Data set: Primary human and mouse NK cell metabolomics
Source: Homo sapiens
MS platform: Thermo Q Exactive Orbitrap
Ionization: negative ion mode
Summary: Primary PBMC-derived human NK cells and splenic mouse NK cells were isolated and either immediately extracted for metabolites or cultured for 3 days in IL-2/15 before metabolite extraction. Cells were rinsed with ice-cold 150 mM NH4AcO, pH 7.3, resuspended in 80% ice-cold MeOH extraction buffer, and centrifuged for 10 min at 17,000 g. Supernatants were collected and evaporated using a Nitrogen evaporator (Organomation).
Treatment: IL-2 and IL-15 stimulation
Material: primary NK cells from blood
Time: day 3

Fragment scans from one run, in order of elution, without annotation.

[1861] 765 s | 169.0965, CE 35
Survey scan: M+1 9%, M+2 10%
strong (>30%): 169.097
medium (5-30%): 125.095 126.987
weak (<5%): 71.012 112.874 150.988

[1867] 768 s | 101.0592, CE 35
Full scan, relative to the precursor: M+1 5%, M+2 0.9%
strong (>30%): 101.059
medium (5-30%): 71.012 74.992
weak (<5%): 56.994 59.012 60.991 73.028

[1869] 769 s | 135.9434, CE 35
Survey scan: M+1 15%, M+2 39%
strong (>30%): 109.940 135.943
weak (<5%): 91.930 112.135

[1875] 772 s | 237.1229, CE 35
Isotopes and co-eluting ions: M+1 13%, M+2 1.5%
strong (>30%): 237.123
medium (5-30%): 193.133
weak (<5%): 110.892 138.986

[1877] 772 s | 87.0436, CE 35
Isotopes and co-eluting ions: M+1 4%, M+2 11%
strong (>30%): 87.043
weak (<5%): 52.762 54.415

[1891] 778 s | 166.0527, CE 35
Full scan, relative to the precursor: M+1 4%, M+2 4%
strong (>30%): 79.956 166.053
weak (<5%): 80.964

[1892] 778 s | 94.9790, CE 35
strong (>30%): 76.968 94.979

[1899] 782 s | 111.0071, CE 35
strong (>30%): 68.994
medium (5-30%): 51.119 56.542 85.028 92.304 103.187

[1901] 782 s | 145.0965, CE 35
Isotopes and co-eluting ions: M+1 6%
strong (>30%): 145.096
weak (<5%): 56.994 69.069 83.049 100.924 101.059 101.070 118.141 125.034 127.050

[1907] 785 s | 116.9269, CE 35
strong (>30%): 116.927
medium (5-30%): 99.924
weak (<5%): 73.028 90.970

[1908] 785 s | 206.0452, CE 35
strong (>30%): 166.053
medium (5-30%): 79.956
weak (<5%): 67.950 104.881

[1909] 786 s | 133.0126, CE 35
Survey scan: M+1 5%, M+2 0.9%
strong (>30%): 71.012 115.002 133.012
medium (5-30%): 72.992 89.023
weak (<5%): 72.995 74.992 115.919

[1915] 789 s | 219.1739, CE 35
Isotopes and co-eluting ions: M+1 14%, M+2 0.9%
strong (>30%): 219.174
weak (<5%): 80.681 110.130 174.691

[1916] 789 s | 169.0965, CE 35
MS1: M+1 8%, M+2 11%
strong (>30%): 169.097
medium (5-30%): 71.012 125.096
weak (<5%): 87.007

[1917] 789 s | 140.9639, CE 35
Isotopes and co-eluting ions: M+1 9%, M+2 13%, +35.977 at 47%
strong (>30%): 74.992
weak (<5%): 56.994 100.971 117.039

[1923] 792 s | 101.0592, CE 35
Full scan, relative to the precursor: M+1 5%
strong (>30%): 101.059
medium (5-30%): 74.992
weak (<5%): 56.994 60.992 71.012 73.028 87.112

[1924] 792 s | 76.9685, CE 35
strong (>30%): 76.968
weak (<5%): 58.970

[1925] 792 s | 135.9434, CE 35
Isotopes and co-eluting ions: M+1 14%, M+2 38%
strong (>30%): 109.940 135.943
weak (<5%): 112.886

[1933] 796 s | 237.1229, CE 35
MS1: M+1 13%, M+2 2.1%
strong (>30%): 237.124
medium (5-30%): 193.134
weak (<5%): 159.098 214.793

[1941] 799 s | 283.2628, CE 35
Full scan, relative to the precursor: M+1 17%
strong (>30%): 283.263
weak (<5%): 227.949

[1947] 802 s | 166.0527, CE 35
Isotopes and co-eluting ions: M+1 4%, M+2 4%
strong (>30%): 79.956 166.053
weak (<5%): 80.964

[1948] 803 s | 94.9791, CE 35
strong (>30%): 76.968 94.979

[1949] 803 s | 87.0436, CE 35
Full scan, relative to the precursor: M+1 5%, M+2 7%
strong (>30%): 87.043
weak (<5%): 80.847

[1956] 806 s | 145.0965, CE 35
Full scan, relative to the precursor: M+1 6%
strong (>30%): 145.096
medium (5-30%): 100.924 101.059 127.049
weak (<5%): 56.994 83.048 122.922 128.033

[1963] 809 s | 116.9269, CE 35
strong (>30%): 116.927
medium (5-30%): 99.924
weak (<5%): 73.028 90.970

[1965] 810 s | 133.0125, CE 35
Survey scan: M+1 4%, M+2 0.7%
strong (>30%): 71.012 115.002 133.012
medium (5-30%): 72.992 89.023 115.919
weak (<5%): 74.992 87.007 90.969

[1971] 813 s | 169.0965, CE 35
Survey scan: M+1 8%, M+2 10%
strong (>30%): 169.097
medium (5-30%): 71.012
weak (<5%): 87.112 125.095

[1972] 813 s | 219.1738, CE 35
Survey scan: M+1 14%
strong (>30%): 219.174
weak (<5%): 55.057 73.051 78.957 202.047

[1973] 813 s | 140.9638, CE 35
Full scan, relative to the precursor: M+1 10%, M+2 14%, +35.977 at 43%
strong (>30%): 74.992
weak (<5%): 56.994 140.963

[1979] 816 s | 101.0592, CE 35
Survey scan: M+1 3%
strong (>30%): 101.059
medium (5-30%): 74.992
weak (<5%): 56.994 60.991 71.012
